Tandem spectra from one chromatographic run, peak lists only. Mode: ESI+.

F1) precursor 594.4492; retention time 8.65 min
115.1098 (14%);
117.0907 (6%);
173.1530 (16%);
301.2100 (6%);
349.2589 (6%);
568.9313 (11%);
569.4364 (9%);
571.4096 (6%);
582.9493 (22%);
583.4486 (21%);
583.9451 (8%);
584.4449 (5%);
590.8932 (10%);
591.3870 (14%);
591.4628 (100%);
591.8939 (7%);
591.9662 (96%);
592.4638 (74%)

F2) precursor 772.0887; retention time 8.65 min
115.0754 (25%);
117.0903 (32%);
173.1514 (100%);
175.1313 (27%);
231.1926 (66%);
233.1757 (28%);
269.7198 (34%);
289.2376 (42%);
291.2157 (49%);
298.7338 (51%);
347.2746 (20%);
356.7856 (21%);
385.7989 (24%);
388.2776 (25%);
394.8081 (20%);
407.3017 (22%);
417.2951 (33%);
582.4087 (24%)

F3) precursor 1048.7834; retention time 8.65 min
117.0926 (70%);
231.1933 (73%);
289.2373 (63%);
347.3069 (100%);
358.9633 (63%);
383.3239 (63%);
392.9002 (77%);
521.9261 (63%);
582.3939 (67%);
606.8904 (70%);
867.5414 (67%);
942.6938 (70%);
963.7356 (67%);
1006.1501 (63%);
1007.7144 (100%);
1008.6891 (57%);
1008.7799 (50%);
1031.7383 (63%)

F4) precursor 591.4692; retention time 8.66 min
115.1111 (2%);
117.0883 (4%);
173.1528 (9%);
174.1555 (3%);
231.1967 (4%);
280.1829 (2%);
568.9315 (3%);
569.4331 (3%);
579.9092 (4%);
580.3978 (3%);
582.9485 (13%);
583.4516 (10%);
587.9116 (12%);
588.4092 (12%);
588.9084 (15%);
589.4111 (4%);
589.8994 (3%);
591.4622 (100%)

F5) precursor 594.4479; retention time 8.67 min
117.0892 (7%);
173.1526 (12%);
174.1550 (4%);
231.1959 (4%);
289.2336 (6%);
568.9304 (6%);
569.4323 (8%);
582.9473 (17%);
583.4535 (17%);
583.9492 (7%);
590.8906 (12%);
591.3909 (12%);
591.4618 (67%);
591.8864 (7%);
591.9641 (100%);
592.3870 (7%);
592.4643 (46%);
594.4418 (52%)

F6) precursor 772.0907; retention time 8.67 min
115.1120 (38%);
117.0898 (37%);
173.1528 (100%);
174.1521 (19%);
231.1935 (75%);
233.1737 (53%);
249.2035 (20%);
269.7156 (23%);
289.2272 (22%);
298.7399 (48%);
327.7621 (26%);
330.2411 (23%);
347.2771 (28%);
348.2879 (29%);
357.2843 (27%);
373.1819 (19%);
405.3198 (21%);
414.8188 (24%)

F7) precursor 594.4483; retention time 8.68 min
115.1106 (8%);
117.0889 (4%);
173.1517 (10%);
174.1562 (4%);
231.1957 (3%);
568.9329 (3%);
569.4313 (8%);
571.9106 (3%);
582.9471 (10%);
583.4490 (14%);
583.9501 (8%);
590.8866 (11%);
591.3887 (10%);
591.4624 (80%);
591.8918 (6%);
591.9644 (100%);
592.4642 (54%);
594.4417 (67%)

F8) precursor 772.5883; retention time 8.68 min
115.1098 (44%);
117.0886 (37%);
173.1533 (57%);
174.1518 (21%);
175.1327 (18%);
231.1945 (53%);
233.1734 (49%);
269.7177 (30%);
270.2241 (19%);
291.2173 (19%);
298.7405 (21%);
356.7783 (16%);
357.7812 (16%);
386.3058 (16%);
407.2983 (16%);
414.8278 (16%);
582.3978 (28%);
772.5799 (100%)

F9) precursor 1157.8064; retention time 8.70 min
141.1158 (65%);
466.8223 (65%);
582.4171 (74%);
582.9055 (55%);
679.1829 (77%);
987.2747 (71%);
1141.8439 (100%);
1155.1874 (65%)

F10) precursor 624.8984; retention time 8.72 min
115.1087 (8%);
123.9363 (8%);
202.0946 (9%);
233.1188 (8%);
400.9485 (9%);
579.4032 (8%);
582.3989 (100%);
582.9064 (40%);
583.4001 (39%);
590.3827 (8%);
598.3768 (8%);
599.3728 (19%);
600.3636 (9%);
600.8746 (17%);
601.3679 (8%);
622.0690 (9%);
622.4578 (12%);
624.8914 (20%)

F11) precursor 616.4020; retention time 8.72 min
233.1782 (9%);
243.1755 (7%);
289.2404 (8%);
329.2623 (9%);
444.2200 (7%);
568.9376 (10%);
569.9521 (7%);
582.3995 (100%);
582.9033 (54%);
583.4042 (23%);
583.9088 (18%);
584.9294 (7%);
596.8990 (11%);
612.9292 (8%);
613.3772 (16%);
613.8855 (8%);
613.9636 (8%);
614.4606 (10%)

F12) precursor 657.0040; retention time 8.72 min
115.0725 (18%);
157.1205 (40%);
233.1744 (17%);
337.2615 (13%);
340.2900 (15%);
371.2443 (13%);
582.4022 (73%);
582.9064 (44%);
583.4044 (26%);
590.8747 (17%);
647.9848 (21%);
648.4778 (23%);
653.9539 (31%);
654.4523 (27%);
654.8547 (26%);
654.9713 (15%);
655.4473 (16%);
656.9976 (100%)

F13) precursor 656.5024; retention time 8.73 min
115.0732 (11%);
157.1222 (7%);
175.1335 (7%);
396.9332 (5%);
485.3005 (6%);
582.3976 (34%);
582.8936 (18%);
583.3962 (6%);
636.3961 (5%);
647.9799 (10%);
648.4763 (9%);
649.4744 (6%);
650.4692 (9%);
652.9904 (8%);
653.9613 (18%);
654.4560 (14%);
654.9653 (5%);
656.4944 (100%)

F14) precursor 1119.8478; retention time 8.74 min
115.1101 (20%);
173.1520 (100%);
174.1540 (18%);
175.1311 (13%);
231.1943 (97%);
232.1954 (14%);
233.1731 (16%);
289.2350 (22%);
290.2363 (13%);
291.2173 (14%);
347.2748 (44%);
349.2652 (17%);
367.2553 (18%);
465.3360 (14%);
481.3579 (12%);
523.3909 (14%);
697.5352 (11%);
1119.8439 (46%)

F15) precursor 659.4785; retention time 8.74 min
115.0755 (10%);
117.0897 (9%);
157.1211 (23%);
215.1626 (16%);
322.2181 (9%);
371.2404 (9%);
429.2802 (8%);
582.4011 (31%);
582.8976 (10%);
583.3995 (14%);
647.9799 (13%);
648.4792 (15%);
648.9903 (12%);
656.4893 (84%);
656.9923 (78%);
657.4929 (38%);
657.6713 (9%);
659.4702 (100%)

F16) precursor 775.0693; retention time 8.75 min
115.1108 (20%);
117.0904 (42%);
173.1530 (81%);
175.1324 (18%);
231.1928 (46%);
233.1724 (16%);
269.7163 (12%);
289.2307 (16%);
298.7368 (13%);
327.7545 (18%);
330.7348 (10%);
356.7815 (10%);
385.8015 (10%);
543.3890 (11%);
772.0787 (88%);
772.5789 (100%);
773.0840 (65%);
775.0593 (38%)

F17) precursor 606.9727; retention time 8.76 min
115.1101 (21%);
117.0896 (15%);
173.1528 (18%);
233.1732 (13%);
269.7167 (9%);
272.1904 (19%);
289.2336 (13%);
298.7414 (9%);
371.2306 (11%);
377.7887 (9%);
571.4177 (10%);
582.4050 (13%);
597.9526 (72%);
598.4533 (29%);
598.9590 (19%);
600.4297 (14%);
600.9438 (10%);
606.9669 (100%)

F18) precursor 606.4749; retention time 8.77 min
115.1119 (6%);
117.0900 (3%);
173.1531 (10%);
174.1564 (3%);
175.1326 (4%);
214.1573 (3%);
231.1940 (2%);
243.1686 (3%);
269.7161 (4%);
571.4222 (2%);
597.9495 (12%);
598.4550 (17%);
598.9593 (8%);
599.4661 (2%);
600.4408 (6%);
600.9352 (5%);
601.4367 (2%);
606.4678 (100%)

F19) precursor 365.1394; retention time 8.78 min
164.0746 (48%);
224.1221 (61%);
243.1060 (100%);
285.1284 (55%)

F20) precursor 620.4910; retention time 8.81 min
115.1112 (6%);
173.1506 (9%);
231.1965 (6%);
241.2137 (5%);
337.0959 (6%);
339.2175 (4%);
416.8235 (4%);
477.6882 (4%);
597.9509 (5%);
609.4080 (5%);
609.9177 (5%);
612.4632 (4%);
616.9299 (8%);
617.4363 (12%);
617.9383 (11%);
618.4415 (6%);
618.9326 (5%);
620.4818 (100%)

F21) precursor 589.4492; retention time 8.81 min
115.0746 (12%);
115.1115 (22%);
117.0906 (26%);
173.1511 (100%);
175.1305 (24%);
231.1927 (40%);
232.1957 (9%);
233.1729 (28%);
289.2290 (8%);
291.2185 (18%);
347.2860 (9%);
349.2554 (15%);
350.2620 (8%);
407.2968 (12%);
532.4014 (8%);
579.3914 (12%);
581.4293 (8%);
587.9103 (19%)

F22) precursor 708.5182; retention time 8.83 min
147.1149 (11%);
251.0410 (9%);
327.0793 (23%);
328.0768 (14%);
365.1296 (23%);
383.1385 (72%);
384.1408 (34%);
439.1998 (100%);
440.2090 (10%);
495.2639 (62%);
496.2695 (13%);
607.3895 (9%);
611.9167 (10%);
663.4488 (87%);
664.4551 (44%);
665.4546 (12%);
706.4867 (10%);
708.5085 (50%)

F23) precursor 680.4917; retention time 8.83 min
173.1533 (11%);
185.1267 (8%);
327.0743 (27%);
337.0988 (11%);
365.1324 (19%);
383.1404 (67%);
384.1418 (16%);
385.1469 (16%);
439.1998 (34%);
440.2017 (10%);
495.2654 (27%);
607.3850 (14%);
608.3843 (11%);
611.4204 (17%);
611.9226 (8%);
663.4518 (100%);
664.4556 (43%);
665.4614 (14%)

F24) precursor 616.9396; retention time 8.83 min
115.1129 (6%);
117.0890 (12%);
173.1527 (24%);
231.1902 (10%);
280.1783 (8%);
298.7317 (7%);
309.2070 (7%);
347.2753 (9%);
582.3973 (8%);
598.4623 (10%);
608.4153 (20%);
608.9219 (9%);
609.4183 (9%);
611.9720 (7%);
612.4698 (15%);
613.4340 (8%);
613.4752 (7%);
616.9311 (100%)

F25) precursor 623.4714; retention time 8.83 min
115.0746 (3%);
115.1094 (4%);
173.1540 (8%);
231.1925 (4%);
598.4471 (5%);
598.9465 (4%);
600.4310 (3%);
611.9596 (14%);
612.4720 (10%);
612.9717 (5%);
613.4732 (3%);
619.9048 (7%);
620.4080 (6%);
620.4821 (89%);
620.9061 (3%);
620.9830 (100%);
621.4182 (5%);
621.4842 (41%)

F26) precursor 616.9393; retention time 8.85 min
101.0989 (3%);
115.1119 (13%);
117.0906 (9%);
173.1533 (10%);
231.1951 (9%);
249.2054 (3%);
597.9653 (4%);
598.9492 (4%);
608.4202 (16%);
608.9209 (10%);
609.4225 (3%);
609.9232 (5%);
611.9662 (19%);
612.4693 (7%);
612.9683 (6%);
613.4278 (10%);
613.9356 (7%);
616.9315 (100%)

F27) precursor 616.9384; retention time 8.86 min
115.1108 (8%);
117.0894 (6%);
173.1515 (15%);
231.1885 (4%);
233.1732 (3%);
280.1852 (5%);
597.9501 (7%);
598.4512 (5%);
608.4167 (9%);
608.9227 (9%);
609.4184 (8%);
611.9661 (22%);
612.4689 (7%);
612.9279 (4%);
613.4258 (9%);
613.9329 (4%);
614.4771 (4%);
616.9305 (100%)

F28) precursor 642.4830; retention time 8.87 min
173.1525 (12%);
214.1542 (7%);
231.1861 (7%);
337.1082 (7%);
598.4540 (14%);
598.9417 (10%);
603.9194 (8%);
611.4220 (100%);
611.7731 (8%);
611.9229 (69%);
612.4194 (22%);
612.9194 (9%);
633.9561 (7%);
639.9279 (10%);
640.3983 (14%);
640.5393 (9%);
640.8976 (10%);
642.4780 (56%)

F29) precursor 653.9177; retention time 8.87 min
231.2013 (10%);
337.0966 (8%);
513.3268 (8%);
591.6806 (8%);
611.4219 (100%);
611.9223 (46%);
612.4235 (31%);
612.9183 (28%);
619.4065 (14%);
627.4243 (12%);
628.8893 (10%);
629.3884 (18%);
629.8865 (8%);
647.9813 (12%);
650.4892 (9%);
651.4879 (32%);
651.9850 (23%);
653.9115 (27%)

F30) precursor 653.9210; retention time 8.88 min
247.0444 (8%);
265.2510 (8%);
271.1543 (10%);
337.1045 (9%);
339.2885 (9%);
594.3995 (8%);
603.5352 (9%);
611.4215 (100%);
611.9243 (77%);
612.4218 (42%);
612.9263 (17%);
620.9042 (9%);
626.9166 (12%);
628.3933 (17%);
629.3912 (9%);
651.4816 (10%);
651.9907 (14%);
653.9161 (34%)

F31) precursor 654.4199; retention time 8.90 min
339.2868 (49%);
340.2906 (16%);
603.5299 (19%);
611.4212 (100%);
611.9214 (53%);
612.4266 (33%);
619.4000 (8%);
619.9160 (11%);
621.5483 (20%);
625.9111 (10%);
628.3929 (14%);
628.8952 (15%);
629.3975 (12%);
651.4039 (7%);
651.4777 (13%);
651.9926 (22%);
652.4879 (9%);
654.4147 (46%)

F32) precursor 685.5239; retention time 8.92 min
101.0530 (18%);
157.1221 (33%);
261.7090 (12%);
297.2791 (11%);
610.9204 (12%);
611.4210 (100%);
611.9267 (45%);
612.4272 (33%);
612.9297 (20%);
619.4149 (11%);
653.9056 (11%);
676.4771 (11%);
677.0151 (13%);
677.5029 (11%);
682.9825 (30%);
683.4006 (15%);
683.4886 (35%);
683.9915 (29%)

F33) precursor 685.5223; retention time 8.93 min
115.0742 (8%);
157.1225 (12%);
254.1894 (7%);
611.4210 (29%);
611.9246 (38%);
612.4286 (21%);
612.9236 (8%);
619.4277 (6%);
677.0086 (10%);
679.4766 (7%);
679.9816 (7%);
681.3881 (8%);
681.8779 (7%);
682.9802 (25%);
683.4755 (19%);
683.8907 (9%);
683.9885 (7%);
685.5148 (100%)

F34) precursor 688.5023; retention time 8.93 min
157.1199 (19%);
233.1820 (9%);
429.2749 (8%);
611.4216 (46%);
611.9234 (49%);
612.4251 (21%);
612.4988 (9%);
619.4149 (10%);
619.9061 (8%);
645.4225 (10%);
677.5004 (9%);
678.0208 (9%);
685.4344 (12%);
685.5179 (100%);
685.8988 (9%);
686.0160 (63%);
686.5168 (52%);
688.4963 (88%)

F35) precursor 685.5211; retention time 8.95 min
115.0742 (6%);
117.0888 (7%);
157.1215 (11%);
158.1277 (5%);
233.1783 (6%);
611.4191 (17%);
611.9254 (18%);
612.4241 (9%);
619.9052 (5%);
677.0004 (10%);
677.5178 (7%);
677.9973 (7%);
678.4939 (5%);
682.9832 (21%);
683.3960 (5%);
683.4840 (17%);
683.9849 (8%);
685.5159 (100%)

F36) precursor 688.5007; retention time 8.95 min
115.0765 (9%);
157.1195 (18%);
215.1673 (6%);
290.7238 (6%);
291.2122 (6%);
319.7517 (5%);
429.2861 (6%);
611.4275 (19%);
611.9317 (19%);
612.4269 (12%);
677.0070 (15%);
679.4684 (6%);
685.5164 (100%);
685.9451 (6%);
686.0186 (68%);
686.4447 (6%);
686.5162 (45%);
688.4952 (77%)

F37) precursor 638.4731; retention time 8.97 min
115.1100 (7%);
117.0886 (14%);
173.1525 (17%);
174.1549 (9%);
175.1331 (7%);
231.1944 (8%);
269.7115 (7%);
289.2308 (9%);
298.7388 (8%);
611.9365 (6%);
612.4281 (7%);
626.9748 (20%);
627.4775 (22%);
635.0034 (6%);
635.4867 (100%);
635.9918 (71%);
636.4898 (38%);
638.4682 (58%)

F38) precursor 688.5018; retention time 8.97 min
157.1221 (14%);
255.1538 (7%);
261.7058 (7%);
290.7256 (7%);
349.2587 (6%);
487.3217 (6%);
545.3663 (6%);
611.4182 (15%);
611.9260 (6%);
612.4277 (9%);
676.9932 (13%);
677.5051 (9%);
678.0029 (8%);
685.4555 (9%);
685.5140 (96%);
686.0179 (100%);
686.5187 (42%);
688.4941 (86%)

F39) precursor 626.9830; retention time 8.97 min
99.0801 (21%);
117.0872 (17%);
173.1531 (46%);
175.1323 (17%);
231.1890 (21%);
233.1743 (16%);
241.2018 (27%);
269.7174 (19%);
356.7844 (15%);
598.4652 (16%);
600.4355 (16%);
622.9626 (21%);
623.4617 (100%);
623.9608 (67%);
624.4663 (31%);
624.7933 (16%);
625.4736 (35%);
626.9780 (59%)

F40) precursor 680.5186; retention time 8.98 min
115.1068 (22%);
117.0886 (33%);
157.1234 (42%);
173.1504 (35%);
185.1450 (21%);
233.1718 (29%);
319.7434 (42%);
337.0997 (33%);
338.0940 (38%);
365.1369 (97%);
551.3204 (29%);
611.4230 (100%);
611.9266 (51%);
640.4719 (21%);
663.4419 (30%);
676.4569 (29%);
676.9700 (22%);
678.5029 (28%)

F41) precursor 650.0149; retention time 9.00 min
117.0890 (57%);
159.1391 (30%);
231.1831 (30%);
233.1729 (39%);
281.1889 (29%);
298.7270 (56%);
337.1013 (98%);
338.1072 (98%);
599.3901 (29%);
611.4255 (38%);
611.9172 (49%);
612.4174 (43%);
640.9974 (34%);
641.4917 (46%);
646.4616 (78%);
646.9615 (39%);
647.4379 (41%);
648.4403 (100%)

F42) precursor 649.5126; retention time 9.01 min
117.0905 (65%);
173.1510 (49%);
174.1517 (33%);
231.1909 (49%);
233.1704 (28%);
251.1541 (25%);
337.1031 (87%);
463.3670 (35%);
611.9260 (32%);
640.9960 (53%);
641.4812 (35%);
641.9926 (28%);
645.9532 (51%);
646.4573 (100%);
646.9517 (57%);
647.4451 (31%);
647.5200 (27%);
647.9575 (30%)

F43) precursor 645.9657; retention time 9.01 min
115.1163 (10%);
117.0887 (18%);
133.0855 (8%);
173.1523 (19%);
175.1344 (12%);
231.1935 (9%);
251.1621 (8%);
289.2417 (9%);
309.7102 (8%);
611.9339 (10%);
626.9692 (11%);
627.4597 (10%);
637.4352 (27%);
637.9351 (15%);
640.9879 (24%);
642.4578 (14%);
643.0066 (9%);
645.9583 (100%)

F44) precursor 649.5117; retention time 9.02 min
115.1087 (5%);
117.0904 (2%);
173.1531 (4%);
231.1916 (2%);
232.1971 (2%);
289.2315 (3%);
338.1049 (2%);
611.9212 (2%);
627.4799 (3%);
640.9871 (6%);
641.4943 (8%);
641.9955 (3%);
645.9559 (9%);
646.4525 (17%);
646.9550 (13%);
647.4538 (9%);
647.9695 (2%);
649.5049 (100%)

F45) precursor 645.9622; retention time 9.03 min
115.1105 (9%);
117.0899 (10%);
173.1518 (15%);
175.1325 (8%);
231.1926 (5%);
280.6894 (7%);
289.2346 (6%);
611.4238 (18%);
637.4443 (12%);
637.9412 (7%);
638.4421 (7%);
640.9937 (16%);
641.4918 (6%);
641.9503 (12%);
642.4458 (11%);
642.9424 (9%);
642.9837 (5%);
645.9543 (100%)

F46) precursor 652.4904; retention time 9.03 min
115.1103 (9%);
117.0923 (7%);
173.1500 (6%);
231.1949 (6%);
233.1682 (7%);
337.1024 (4%);
627.4723 (3%);
640.9913 (6%);
641.4872 (11%);
641.9948 (5%);
648.9283 (7%);
649.4318 (7%);
649.5039 (100%);
649.9326 (3%);
650.0065 (84%);
650.4305 (4%);
650.5064 (59%);
652.4824 (41%)

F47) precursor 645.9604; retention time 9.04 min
115.1101 (12%);
117.0887 (10%);
173.1523 (15%);
231.1947 (4%);
278.2363 (4%);
626.9724 (6%);
627.4705 (6%);
637.4392 (10%);
638.4409 (6%);
639.4587 (6%);
640.9904 (20%);
641.4870 (12%);
641.9513 (12%);
641.9946 (7%);
642.4454 (20%);
642.9503 (5%);
643.4657 (4%);
645.9527 (100%)

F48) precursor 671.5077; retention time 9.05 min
117.0897 (13%);
173.1539 (16%);
231.1288 (8%);
231.1961 (9%);
265.1971 (8%);
269.1389 (9%);
311.2159 (9%);
628.9909 (8%);
640.4464 (100%);
640.9477 (54%);
641.4451 (44%);
641.9445 (11%);
663.4841 (21%);
665.4606 (8%);
667.9558 (11%);
669.4189 (10%);
669.9293 (12%);
671.4996 (100%)

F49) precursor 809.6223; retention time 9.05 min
115.1117 (17%);
173.0206 (8%);
173.1525 (19%);
175.1323 (9%);
231.1936 (16%);
233.1696 (17%);
289.2267 (9%);
611.4020 (9%);
618.9046 (8%);
640.1191 (7%);
640.4492 (24%);
640.9445 (30%);
641.4464 (16%);
726.4126 (11%);
795.5245 (8%);
806.3862 (9%);
807.6009 (9%);
809.6122 (100%)

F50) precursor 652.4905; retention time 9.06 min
115.1102 (5%);
117.0892 (5%);
173.1521 (7%);
231.1922 (4%);
626.9807 (2%);
627.4751 (2%);
640.9910 (5%);
641.4942 (5%);
641.9954 (4%);
642.5004 (2%);
648.9321 (10%);
649.4362 (5%);
649.5047 (98%);
649.9346 (6%);
650.0077 (100%);
650.5085 (44%);
652.4845 (41%)

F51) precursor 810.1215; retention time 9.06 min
115.1108 (15%);
117.0875 (18%);
135.1069 (8%);
173.1541 (17%);
174.1642 (11%);
175.1560 (8%);
291.2220 (9%);
429.2899 (10%);
487.3184 (14%);
640.4481 (65%);
640.9412 (24%);
641.4525 (13%);
726.4213 (11%);
805.0809 (11%);
805.3143 (10%);
807.3777 (12%);
808.0756 (9%);
810.1163 (100%)

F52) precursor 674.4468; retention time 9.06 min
117.0919 (14%);
173.1509 (12%);
639.9686 (10%);
640.4431 (100%);
640.9464 (91%);
641.4484 (38%);
641.6647 (9%);
641.9488 (24%);
642.4360 (11%);
654.9326 (11%);
655.4386 (10%);
662.9952 (11%);
664.0060 (9%);
665.9761 (9%);
671.5010 (60%);
672.0002 (43%);
672.5118 (22%);
672.9442 (13%)

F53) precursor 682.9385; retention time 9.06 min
247.0479 (12%);
279.2455 (8%);
298.7513 (8%);
366.1357 (15%);
626.9736 (10%);
631.0223 (8%);
640.4457 (100%);
640.9413 (90%);
641.4453 (37%);
641.9388 (11%);
642.4595 (12%);
648.4344 (13%);
658.4093 (13%);
678.4430 (12%);
679.9854 (10%);
680.5090 (34%);
681.0062 (23%);
682.9322 (44%)

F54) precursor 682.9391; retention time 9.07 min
173.1557 (8%);
241.2048 (9%);
338.0947 (8%);
573.5703 (7%);
622.9062 (9%);
623.4340 (9%);
626.9503 (7%);
640.4431 (90%);
640.9447 (100%);
641.4475 (50%);
648.4230 (7%);
648.9241 (15%);
657.4178 (12%);
658.4233 (9%);
658.9464 (8%);
680.5013 (19%);
681.0020 (22%);
682.9333 (41%)

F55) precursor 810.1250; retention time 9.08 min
117.0900 (12%);
156.1339 (10%);
157.0968 (10%);
159.0565 (9%);
173.1515 (27%);
231.1930 (14%);
505.3404 (10%);
637.9583 (11%);
640.4437 (56%);
640.9421 (32%);
641.4418 (14%);
642.4467 (9%);
683.4344 (29%);
716.9593 (11%);
725.4160 (14%);
744.9197 (11%);
801.0988 (10%);
810.1149 (100%)

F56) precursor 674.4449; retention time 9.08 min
115.1096 (6%);
173.1550 (5%);
182.0774 (5%);
422.1624 (5%);
428.3022 (4%);
626.9801 (6%);
639.9534 (5%);
640.4423 (100%);
640.9462 (40%);
641.3423 (4%);
641.4421 (32%);
641.9491 (9%);
642.4545 (8%);
654.9291 (5%);
670.9261 (7%);
671.4908 (10%);
671.9974 (17%);
672.8358 (5%)

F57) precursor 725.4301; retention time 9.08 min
173.1540 (5%);
192.9444 (6%);
243.0641 (6%);
265.2231 (6%);
367.7439 (6%);
445.2979 (5%);
640.2945 (10%);
640.4439 (100%);
640.7549 (5%);
640.9463 (89%);
641.4475 (52%);
641.9424 (18%);
642.9666 (5%);
649.4354 (6%);
649.9354 (5%);
677.9355 (5%);
722.5566 (6%);
725.4250 (20%)

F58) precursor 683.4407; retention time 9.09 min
104.0691 (5%);
307.7389 (5%);
535.4390 (6%);
626.9680 (7%);
640.4447 (100%);
640.7033 (5%);
640.9445 (67%);
641.4450 (26%);
641.9420 (9%);
648.4310 (5%);
651.0056 (5%);
657.4081 (6%);
657.9095 (9%);
658.4070 (7%);
680.5085 (17%);
680.9053 (8%);
681.0093 (5%);
683.4351 (27%)

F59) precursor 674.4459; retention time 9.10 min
117.0919 (7%);
207.0197 (6%);
294.8365 (7%);
365.1383 (9%);
429.2798 (8%);
626.9854 (10%);
640.4449 (90%);
640.5623 (11%);
640.9456 (100%);
641.4446 (58%);
641.9442 (8%);
642.4532 (16%);
654.9393 (14%);
656.4384 (8%);
671.4320 (8%);
671.5015 (17%);
672.0043 (15%);
672.5131 (7%)

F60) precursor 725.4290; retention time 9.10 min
195.0657 (5%);
503.3359 (5%);
639.4307 (4%);
640.4453 (100%);
640.9456 (58%);
641.4485 (37%);
641.9510 (7%);
642.9548 (4%);
648.9324 (6%);
651.4114 (4%);
651.9545 (7%);
658.4005 (5%);
675.9133 (5%);
682.9271 (5%);
683.4297 (6%);
722.5474 (4%);
722.6030 (4%);
725.4246 (14%)

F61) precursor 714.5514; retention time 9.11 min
233.1688 (19%);
635.4985 (14%);
637.9708 (26%);
640.4420 (100%);
640.9471 (93%);
641.4476 (45%);
641.9482 (18%);
642.4445 (14%);
682.9247 (13%);
683.4392 (13%);
710.3913 (15%);
711.0213 (12%);
711.4005 (17%);
711.9054 (41%);
712.0038 (17%);
712.4144 (30%);
712.4986 (17%);
713.0051 (20%)

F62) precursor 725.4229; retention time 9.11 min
401.2834 (6%);
640.4459 (100%);
640.8290 (5%);
640.9460 (99%);
641.4465 (59%);
641.9529 (23%);
642.4474 (6%);
647.7528 (5%);
648.3997 (6%);
648.9275 (5%);
658.4429 (5%);
667.2316 (5%);
682.9257 (7%);
683.4409 (5%);
699.9087 (6%);
701.4411 (5%);
723.5525 (10%);
725.4180 (21%)

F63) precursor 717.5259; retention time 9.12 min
157.1197 (21%);
215.1578 (13%);
233.1758 (16%);
313.1967 (13%);
387.2733 (13%);
637.9675 (26%);
638.4722 (25%);
638.9631 (15%);
640.4431 (100%);
640.9424 (66%);
641.4495 (41%);
648.4341 (13%);
683.4263 (14%);
706.5232 (15%);
714.5403 (94%);
715.0323 (79%);
715.5419 (55%);
717.5158 (65%)

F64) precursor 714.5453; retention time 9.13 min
157.1202 (13%);
385.2480 (19%);
638.4695 (13%);
640.4436 (97%);
640.9418 (80%);
641.4489 (57%);
641.9442 (19%);
677.8937 (11%);
706.5264 (17%);
707.0204 (11%);
710.8972 (16%);
711.4016 (19%);
711.9050 (18%);
712.0007 (31%);
712.4070 (16%);
712.5030 (28%);
713.0101 (37%);
714.5378 (100%)

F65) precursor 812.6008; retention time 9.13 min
117.0900 (9%);
173.1526 (15%);
174.1566 (7%);
175.1285 (8%);
231.1914 (8%);
233.1701 (6%);
290.2455 (4%);
369.2570 (5%);
640.4479 (18%);
640.9485 (20%);
641.4438 (4%);
683.4367 (5%);
725.4150 (4%);
809.6126 (63%);
810.1158 (100%);
810.6161 (40%);
810.8934 (4%);
812.5945 (43%)

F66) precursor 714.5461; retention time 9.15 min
157.1228 (14%);
215.1609 (27%);
272.7025 (13%);
291.2191 (13%);
429.2846 (14%);
640.4414 (100%);
640.9462 (90%);
641.4465 (16%);
641.9722 (20%);
706.0209 (21%);
707.0359 (18%);
710.5287 (15%);
710.8997 (43%);
711.0027 (16%);
711.9174 (16%);
712.0044 (47%);
712.5040 (27%);
712.9123 (14%)

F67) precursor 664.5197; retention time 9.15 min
115.1102 (100%);
117.0896 (60%);
173.1532 (63%);
233.1739 (75%);
298.7388 (85%);
356.7776 (50%);
368.8883 (48%);
388.2673 (56%);
626.9625 (90%);
627.4748 (90%);
627.9662 (90%);
630.4795 (50%);
655.8837 (50%);
655.9904 (77%);
656.5041 (65%);
658.9841 (50%);
660.9725 (65%);
662.4401 (71%)

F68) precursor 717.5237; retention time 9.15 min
115.0742 (11%);
157.1212 (25%);
158.1243 (9%);
215.1619 (15%);
233.1862 (12%);
255.2316 (11%);
319.7643 (10%);
604.4140 (10%);
637.9685 (9%);
640.4407 (59%);
640.9453 (46%);
641.4440 (19%);
679.4645 (9%);
714.4606 (10%);
714.5370 (100%);
715.0382 (96%);
715.5363 (78%);
717.5152 (78%)

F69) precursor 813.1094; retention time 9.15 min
115.1104 (14%);
117.0901 (9%);
173.1509 (23%);
174.1557 (8%);
175.1340 (5%);
185.1322 (7%);
231.1931 (10%);
233.1736 (10%);
429.2882 (4%);
503.3486 (3%);
640.4285 (13%);
640.9459 (8%);
801.6089 (5%);
809.6149 (84%);
810.1152 (100%);
810.6179 (66%);
811.1170 (37%);
811.3359 (3%)

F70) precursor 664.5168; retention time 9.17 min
101.0932 (3%);
115.1103 (3%);
117.0899 (8%);
173.1552 (7%);
175.1317 (5%);
214.1528 (2%);
231.1924 (4%);
233.1769 (4%);
243.1726 (2%);
269.7181 (3%);
626.9715 (3%);
655.9966 (11%);
656.4998 (9%);
657.0000 (4%);
658.4792 (3%);
658.9750 (2%);
659.4835 (3%);
664.5084 (100%)

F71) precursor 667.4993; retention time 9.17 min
115.0732 (4%);
115.1109 (5%);
173.1532 (16%);
175.1319 (5%);
231.1942 (6%);
233.1722 (7%);
270.2236 (7%);
289.2358 (4%);
429.2745 (5%);
626.9788 (6%);
640.4423 (12%);
640.9470 (5%);
655.9955 (10%);
656.4999 (13%);
657.0000 (10%);
664.5095 (94%);
665.0095 (100%);
665.5082 (44%)

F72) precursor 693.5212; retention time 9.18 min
115.0769 (8%);
131.0680 (7%);
160.1214 (7%);
173.1531 (14%);
231.1942 (9%);
277.2226 (9%);
363.7668 (9%);
452.8479 (8%);
608.3164 (7%);
611.4391 (7%);
640.4522 (14%);
640.9514 (14%);
641.4355 (11%);
648.9322 (9%);
659.4533 (9%);
691.4428 (11%);
691.9957 (11%);
693.5142 (100%)

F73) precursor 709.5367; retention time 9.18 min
117.0904 (19%);
157.1250 (26%);
173.1536 (27%);
197.1202 (20%);
233.1743 (26%);
257.2413 (21%);
365.1322 (100%);
366.1340 (37%);
640.4428 (74%);
640.9470 (58%);
641.4490 (27%);
705.4839 (23%);
706.5322 (29%);
707.0263 (20%);
707.4830 (25%);
707.5375 (23%);
707.5835 (20%);
708.0308 (47%)

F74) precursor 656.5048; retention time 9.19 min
115.1108 (33%);
117.0894 (22%);
173.1525 (53%);
174.1562 (23%);
231.1937 (36%);
232.1961 (20%);
233.1719 (34%);
241.2025 (21%);
243.1750 (23%);
269.7184 (33%);
270.2210 (29%);
272.1942 (18%);
289.2331 (21%);
298.7388 (43%);
299.2383 (23%);
652.9814 (31%);
653.4832 (22%);
656.4985 (100%)

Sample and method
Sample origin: Homo sapiens
MS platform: maXis
Run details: material: skin swab
Project: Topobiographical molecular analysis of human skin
